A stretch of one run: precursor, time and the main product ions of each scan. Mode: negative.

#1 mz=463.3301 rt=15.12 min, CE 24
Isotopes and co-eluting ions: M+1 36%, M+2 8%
strong (>30%): 59.0125
medium (5-30%): 61.9869 84.8901 92.0748 96.0314 104.0341 311.1701
weak (<5%): 52.9544

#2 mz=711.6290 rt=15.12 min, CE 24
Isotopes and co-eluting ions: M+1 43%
strong (>30%): 61.9871
medium (5-30%): 84.8988 108.8988 270.7204 454.1357

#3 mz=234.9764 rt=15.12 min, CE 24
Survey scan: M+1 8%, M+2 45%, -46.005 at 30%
strong (>30%): 59.0125
medium (5-30%): 92.0738 160.8916 191.9842
weak (<5%): 201.9413 202.9402 207.9525

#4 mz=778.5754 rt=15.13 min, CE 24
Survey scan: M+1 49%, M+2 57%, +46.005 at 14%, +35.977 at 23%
strong (>30%): 255.2340 331.2652
medium (5-30%): 59.0124 61.9869 92.0743 150.0832 253.2182 256.2367 281.2510 329.2500 332.2690 390.0405 464.3116 495.1491 506.0695 704.5582 714.5435 717.5703
weak (<5%): 248.9923

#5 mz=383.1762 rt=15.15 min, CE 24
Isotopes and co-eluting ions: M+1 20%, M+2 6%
strong (>30%): 59.0126 323.1542
medium (5-30%): 61.9870 92.0714 92.0764 108.1428 252.2384 297.1542 298.1565 325.1873 341.0379

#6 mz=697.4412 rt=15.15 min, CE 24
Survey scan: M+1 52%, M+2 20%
strong (>30%): 92.0755 279.2337 505.3210
medium (5-30%): 60.0913

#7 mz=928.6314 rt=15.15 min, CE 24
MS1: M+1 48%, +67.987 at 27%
strong (>30%): 92.0767 112.9844 141.0164
medium (5-30%): 104.9356 127.0000 158.9866 185.0244 281.2497

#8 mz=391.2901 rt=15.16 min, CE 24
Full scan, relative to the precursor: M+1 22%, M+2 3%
strong (>30%): 59.0125

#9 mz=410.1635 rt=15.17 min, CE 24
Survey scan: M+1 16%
strong (>30%): 325.1857 326.1885
medium (5-30%): 55.0448 60.0206 61.9871 74.8892 111.9020 160.2102 208.1101 323.7463

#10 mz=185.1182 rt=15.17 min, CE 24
strong (>30%): 59.0125 135.9441 185.1182
medium (5-30%): 61.9871 90.0626 92.0751 115.9196 116.9275 117.0544

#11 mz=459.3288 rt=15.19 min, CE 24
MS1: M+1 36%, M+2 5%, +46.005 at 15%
strong (>30%): 459.3286
medium (5-30%): 92.0725
weak (<5%): 51.0374 198.0050 198.8548 218.8990 327.1467 391.1483

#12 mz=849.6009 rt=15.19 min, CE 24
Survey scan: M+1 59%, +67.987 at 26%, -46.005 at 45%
strong (>30%): 61.9871 255.2337 281.2489 282.2537 311.2977 774.6014
medium (5-30%): 59.0125 89.0231 102.9554 168.0432 256.2375 272.7023 283.2624 312.3000 732.6557 773.5941 775.5948

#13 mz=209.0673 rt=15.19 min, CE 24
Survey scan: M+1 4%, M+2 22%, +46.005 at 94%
strong (>30%): 76.9687 119.9617 164.8955 191.0564 209.0661
medium (5-30%): 58.9379 59.0124 89.9243 90.9219 107.9253 121.9141 127.0003 128.0346 160.9377 162.9337 163.9516

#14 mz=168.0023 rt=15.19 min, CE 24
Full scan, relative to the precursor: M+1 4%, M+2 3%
strong (>30%): 61.9870 83.0238
medium (5-30%): 59.0124 60.0166 124.9579 125.0966 136.8401
weak (<5%): 54.9300 55.0685

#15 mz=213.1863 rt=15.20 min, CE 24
strong (>30%): 61.9870 213.1857
medium (5-30%): 59.0124 70.0325 92.0741 105.0489 124.9575 142.9895 168.9897 180.0326

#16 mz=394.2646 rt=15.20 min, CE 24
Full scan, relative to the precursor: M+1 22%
strong (>30%): 59.0126 325.1853
medium (5-30%): 60.0160 61.9869 87.9939 89.0234 233.2287 311.1693 326.1863

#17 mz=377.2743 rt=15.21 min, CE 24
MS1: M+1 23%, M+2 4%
strong (>30%): 50.9432 61.9871 72.0547 73.0241 92.0771 102.0272 119.0045 151.0504 202.9440 242.2202 260.7546 329.1600

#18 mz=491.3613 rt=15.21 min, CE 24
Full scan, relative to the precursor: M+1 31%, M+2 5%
strong (>30%): 67.0403 92.0721 92.0770 100.8948 258.9194 325.1869 326.3012 465.5518 471.8347

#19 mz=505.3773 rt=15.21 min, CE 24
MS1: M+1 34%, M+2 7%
strong (>30%): 59.0125
medium (5-30%): 445.3553 459.3277

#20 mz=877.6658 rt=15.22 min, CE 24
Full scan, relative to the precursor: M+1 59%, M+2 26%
strong (>30%): 61.9871 92.0712 92.0770 115.9199 281.2492 699.5569
medium (5-30%): 64.0544 75.8805 84.0899 183.9006 209.8819 353.0714 437.9026 610.1864 728.0916 741.5974 742.6075 831.6547 832.6785

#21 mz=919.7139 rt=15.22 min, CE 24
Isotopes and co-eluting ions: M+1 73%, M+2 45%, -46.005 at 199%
strong (>30%): 92.0735 100.9324 115.9194 129.9745 158.9750 741.6068 742.6113
medium (5-30%): 77.9293 94.0852 126.9999 141.8270 320.2002

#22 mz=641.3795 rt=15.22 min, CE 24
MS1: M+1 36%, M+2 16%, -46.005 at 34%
strong (>30%): 74.0770 103.0785 154.1081 173.0843 463.2782

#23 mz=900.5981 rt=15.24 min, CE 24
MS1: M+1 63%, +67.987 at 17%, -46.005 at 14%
strong (>30%): 112.9845
medium (5-30%): 92.0735 127.0002 141.0165 218.7523 531.3566 748.5860

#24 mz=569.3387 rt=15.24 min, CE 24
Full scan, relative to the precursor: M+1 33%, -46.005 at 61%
strong (>30%): 121.0286 199.1873 297.1208 332.1557 391.2346
medium (5-30%): 64.9184 267.8357 297.0872 414.4422 426.9551

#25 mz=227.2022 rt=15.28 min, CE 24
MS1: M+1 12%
strong (>30%): 227.2019
medium (5-30%): 59.0124 61.9870 115.9195 158.9749 182.9642
weak (<5%): 92.0722 100.9320 109.0379 111.0283 170.0371

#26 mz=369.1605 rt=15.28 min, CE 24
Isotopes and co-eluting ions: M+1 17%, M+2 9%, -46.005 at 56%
strong (>30%): 52.0413 61.9868 239.7635 309.2192

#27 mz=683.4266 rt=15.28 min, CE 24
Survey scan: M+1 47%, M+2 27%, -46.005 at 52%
strong (>30%): 92.0755 115.9194 505.3245 506.3231 638.4248
medium (5-30%): 137.1214 159.8013

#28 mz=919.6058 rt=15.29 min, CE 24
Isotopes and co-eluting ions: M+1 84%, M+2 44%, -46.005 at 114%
strong (>30%): 115.9198 158.9749
medium (5-30%): 100.9325 129.9753 272.1912 346.9559 540.6527 741.6113 908.3905

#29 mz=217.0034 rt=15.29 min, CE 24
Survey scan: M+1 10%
strong (>30%): 59.0126 174.9926 215.0099 217.0032
medium (5-30%): 61.9869 87.9185 92.0746 115.9195 138.8318 154.9468 156.8938 189.1239 215.0517

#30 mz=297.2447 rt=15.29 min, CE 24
strong (>30%): 297.2449
medium (5-30%): 52.9937 59.0728 59.9374 61.9868 92.0740 115.9199 121.0284 161.1202 273.9621 275.0979 285.9216 291.6945

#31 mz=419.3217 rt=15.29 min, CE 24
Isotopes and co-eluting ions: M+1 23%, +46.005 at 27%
strong (>30%): 59.0125 124.6167 159.7320 161.0971 319.4450 354.3400

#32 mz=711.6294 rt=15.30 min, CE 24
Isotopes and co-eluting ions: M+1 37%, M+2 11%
strong (>30%): 61.9870
medium (5-30%): 64.9303 205.7861 224.7385 375.8300 410.9692 606.7542 656.1608

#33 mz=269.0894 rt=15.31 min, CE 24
strong (>30%): 59.0126 236.8712 237.8718
medium (5-30%): 59.0740 78.0807 135.9439 184.9374 225.0563 234.8732 252.0253 267.2318

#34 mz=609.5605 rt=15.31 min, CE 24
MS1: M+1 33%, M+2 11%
strong (>30%): 60.4354 61.7401 69.7191 78.7280 79.9077 90.1349 92.0751 161.2733 196.7177 247.3197 284.0276
medium (5-30%): 57.2107 65.3782

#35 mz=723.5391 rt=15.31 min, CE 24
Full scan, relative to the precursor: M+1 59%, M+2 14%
strong (>30%): 100.9321 115.9196 158.9746
medium (5-30%): 89.8815 92.0742 159.9756 283.2670 645.4518

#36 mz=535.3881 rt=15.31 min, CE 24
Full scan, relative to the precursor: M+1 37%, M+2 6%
strong (>30%): 89.0232
medium (5-30%): 81.8721 83.0531 112.9842 127.0001 221.9606 309.0872 402.7954 502.8954 516.7768

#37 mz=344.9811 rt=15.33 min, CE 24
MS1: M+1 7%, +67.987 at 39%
strong (>30%): 50.9632 55.0803 92.0761 93.9113 109.9418 112.9848 262.9169 292.0105 294.3582

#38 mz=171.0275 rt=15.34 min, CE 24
strong (>30%): 83.0237 89.0231 126.0549 127.0755 127.1116 148.9901 150.9865
medium (5-30%): 59.0126 83.0489 90.0521 99.0442 100.9661 103.9555 108.0444 125.0955 153.0918 168.9891

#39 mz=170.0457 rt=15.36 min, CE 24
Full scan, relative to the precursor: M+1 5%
strong (>30%): 78.9576 108.0443 126.0551 127.0758 127.1119 148.9903 150.9860 170.0454
medium (5-30%): 59.0125 71.0487 83.0489 89.0231 100.9663 103.1373 125.0962 153.0916

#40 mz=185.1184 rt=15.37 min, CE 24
strong (>30%): 135.9442 140.8993 182.8608 185.1186
medium (5-30%): 59.0124 78.9574 99.9246 141.1277 156.8944 164.9855 182.9966

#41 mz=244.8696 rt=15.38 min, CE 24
strong (>30%): 242.8729
medium (5-30%): 224.8625 244.8693

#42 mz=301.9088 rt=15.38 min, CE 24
strong (>30%): 61.9871
medium (5-30%): 58.8452 87.4508 92.0735 114.8117 186.4607

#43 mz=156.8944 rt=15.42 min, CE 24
strong (>30%): 156.8941
medium (5-30%): 59.0125 78.9577
weak (<5%): 86.0528 96.9685 113.0959 116.0708 139.0753 139.8911 147.1178 154.9467

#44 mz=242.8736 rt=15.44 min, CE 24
strong (>30%): 240.8710 242.8730
medium (5-30%): 222.8603 224.8624 241.2174

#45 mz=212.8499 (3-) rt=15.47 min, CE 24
strong (>30%): 178.8581 179.8588 180.8588
medium (5-30%): 181.8570 212.8491

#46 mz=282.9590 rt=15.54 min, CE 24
strong (>30%): 78.9576 200.9545 281.2499
medium (5-30%): 59.0123

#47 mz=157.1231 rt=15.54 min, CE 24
strong (>30%): 59.0125 115.9197 157.1228
medium (5-30%): 78.9577 84.0647 92.0744 95.9117 96.9683 99.9245 100.9325 113.0964 113.9251 116.9275 118.0195

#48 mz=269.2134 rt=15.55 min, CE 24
strong (>30%): 236.8707 237.8716 238.8705
medium (5-30%): 59.0124 234.8716 269.2132
weak (<5%): 219.8607

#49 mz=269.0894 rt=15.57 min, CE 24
strong (>30%): 236.8707 237.8714
medium (5-30%): 59.0125 234.8722 238.8697

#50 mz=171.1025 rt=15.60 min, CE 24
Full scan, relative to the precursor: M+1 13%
strong (>30%): 127.1116 171.1022
medium (5-30%): 89.0232 91.9482 143.1238

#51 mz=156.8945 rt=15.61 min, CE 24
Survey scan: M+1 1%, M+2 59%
strong (>30%): 156.8942
medium (5-30%): 59.0125 96.9685
weak (<5%): 78.9576 83.9402 96.9588 113.0961 113.9252 130.0399 139.0755

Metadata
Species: Homo sapiens
Instrument: Thermo Q Exactive Orbitrap
Preparation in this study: Cells extracted with cold methanol (2e6 cells/mL), 30 min at -20C, clarified by centrifugation. Reversed-phase UPLC HSS T3, Q Exactive Orbitrap, top10 DDA, positive and negative modes; LipidSearch.
Genotype: IFITM3 overexpression
Strain: THP1
Material: cultured cells
This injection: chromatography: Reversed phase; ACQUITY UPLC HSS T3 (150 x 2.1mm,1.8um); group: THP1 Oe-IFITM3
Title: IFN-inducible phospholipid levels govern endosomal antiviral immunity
